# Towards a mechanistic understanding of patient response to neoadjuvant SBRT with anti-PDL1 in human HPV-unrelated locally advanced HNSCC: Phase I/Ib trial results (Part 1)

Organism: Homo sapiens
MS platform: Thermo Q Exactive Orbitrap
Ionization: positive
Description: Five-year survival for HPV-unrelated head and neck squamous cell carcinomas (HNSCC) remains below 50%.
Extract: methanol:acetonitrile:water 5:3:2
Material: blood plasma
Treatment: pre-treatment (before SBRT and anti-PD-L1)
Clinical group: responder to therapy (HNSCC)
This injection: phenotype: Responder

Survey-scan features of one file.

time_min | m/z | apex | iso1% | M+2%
3.83 | 213.983 | 1.4e5 | - | -
3.83 | 203.066 | 1.4e5 | - | -
3.83 | 133.993 | 1.2e5 | - | -
3.83 | 108.523 | 1.2e5 | - | -
3.83 | 113.017 | 1.1e5 | - | -
3.83 | 301.168 | 1.1e5 | - | -
3.83 | 211.513 | 1.1e5 | - | -
3.83 | 108.525 | 1.0e5 | - | -
3.83 | 131.022 | 9.6e4 | - | -
3.83 | 185.056 | 8.3e4 | - | -
3.83 | 82.639 | 8.3e4 | - | -
3.83 | 510.355 | 8.2e4 | - | -
3.83 | 356.294 | 7.3e4 | - | -
3.83 | 288.641 | 6.5e4 | - | -
3.84 | 98.513 | 2.9e5 | - | -
3.84 | 237.020 | 1.9e5 | - | -
3.84 | 701.559 | 1.8e5 | - | -
3.84 | 90.508 | 1.6e5 | - | -
3.84 | 352.291 | 1.5e5 | - | -
3.84 | 181.014 | 1.3e5 | - | -
3.84 | 141.983 | 1.2e5 | - | -
3.84 | 192.022 | 1.2e5 | - | -
3.84 | 352.224 | 1.1e5 | - | -
3.84 | 546.355 | 1.1e5 | - | -
3.84 | 406.748 | 9.7e4 | - | -
3.84 | 207.018 | 8.4e4 | - | -
3.84 | 138.995 | 7.6e4 | - | -
3.84 | 150.988 | 6.8e4 | - | -
3.84 | 227.485 | 6.5e4 | - | -
3.84 | 91.505 | 5.7e4 | - | -
3.84 | 98.080 | 5.0e4 | - | -
3.84 | 480.309 | 4.9e4 | - | -
3.84 | 132.531 | 2.8e5 | - | -
3.84 | 168.999 | 2.2e5 | - | -
3.84 | 111.522 | 1.3e5 | - | -
3.84 | 110.519 | 1.0e5 | - | -
3.84 | 68.994 | 5.3e4 | - | -
3.84 | 336.018 | 5.0e4 | - | -
3.85 | 108.962 | 6.3e4 | - | -
3.85 | 137.038 | 1.2e5 | - | -
3.86 | 94.547 | 2.4e5 | - | -
3.86 | 125.530 | 2.2e5 | - | -
3.86 | 482.324 | 1.3e5 | - | -
3.86 | 526.377 | 8.1e4 | - | -
3.86 | 342.278 | 5.6e4 | - | -
3.86 | 156.991 | 2.5e5 | - | -
3.86 | 119.014 | 1.6e5 | - | -
3.86 | 131.024 | 9.2e4 | - | -
3.86 | 166.064 | 6.9e4 | - | -
3.86 | 109.076 | 5.0e4 | - | -
3.86 | 281.247 | 3.9e4 | - | -
3.86 | 368.995 | 3.8e4 | - | -
3.87 | 110.009 | 1.0e5 | - | -
3.87 | 184.986 | 9.9e4 | - | -
3.87 | 87.510 | 9.4e4 | - | -
3.87 | 103.032 | 8.1e4 | - | -
3.87 | 112.087 | 7.5e4 | - | -
3.87 | 82.015 | 6.2e4 | - | -
3.87 | 100.113 | 5.2e4 | - | -
3.87 | 112.520 | 5.1e4 | - | -
3.87 | 130.159 | 4.2e4 | - | -
3.87 | 151.005 | 3.9e4 | - | -
3.87 | 101.035 | 6.0e4 | - | -
3.87 | 225.987 | 5.9e4 | - | -
3.87 | 173.015 | 3.9e4 | - | -
3.88 | 165.983 | 2.8e5 | - | -
3.88 | 80.050 | 2.3e5 | - | -
3.88 | 302.176 | 8.3e4 | - | -
3.88 | 156.984 | 7.8e4 | - | -
3.88 | 224.128 | 6.5e4 | - | -
3.88 | 130.035 | 6.2e4 | - | -
3.88 | 74.531 | 5.4e4 | - | -
3.88 | 106.050 | 4.8e4 | - | -
3.89 | 150.996 | 2.3e5 | - | -
3.89 | 179.091 | 1.9e5 | - | -
3.89 | 371.327 | 1.8e5 | 22 | -
3.89 | 369.025 | 1.1e5 | - | -
3.89 | 158.986 | 8.7e4 | - | -
3.89 | 376.045 | 7.5e4 | - | -
3.89 | 335.019 | 6.6e4 | - | -
3.89 | 377.045 | 6.4e4 | - | -
3.89 | 355.025 | 5.7e4 | - | -
3.89 | 105.091 | 4.2e4 | - | -
3.89 | 87.092 | 3.9e4 | - | -
3.89 | 111.520 | 2.3e5 | - | -
3.89 | 199.069 | 2.1e5 | - | -
3.89 | 140.011 | 1.9e5 | - | -
3.89 | 370.024 | 9.2e4 | - | -
3.89 | 207.502 | 8.4e4 | - | -
3.89 | 217.105 | 8.3e4 | - | -
3.89 | 193.504 | 8.2e4 | - | -
3.89 | 240.180 | 8.1e4 | - | -
3.89 | 363.997 | 7.2e4 | - | -
3.89 | 393.002 | 7.0e4 | - | -
3.89 | 174.514 | 6.8e4 | - | -
3.89 | 91.028 | 6.0e4 | - | -
3.89 | 199.988 | 5.6e4 | - | -
3.89 | 494.324 | 5.4e4 | - | -
3.89 | 88.113 | 5.4e4 | - | -
3.89 | 173.521 | 5.2e4 | - | -
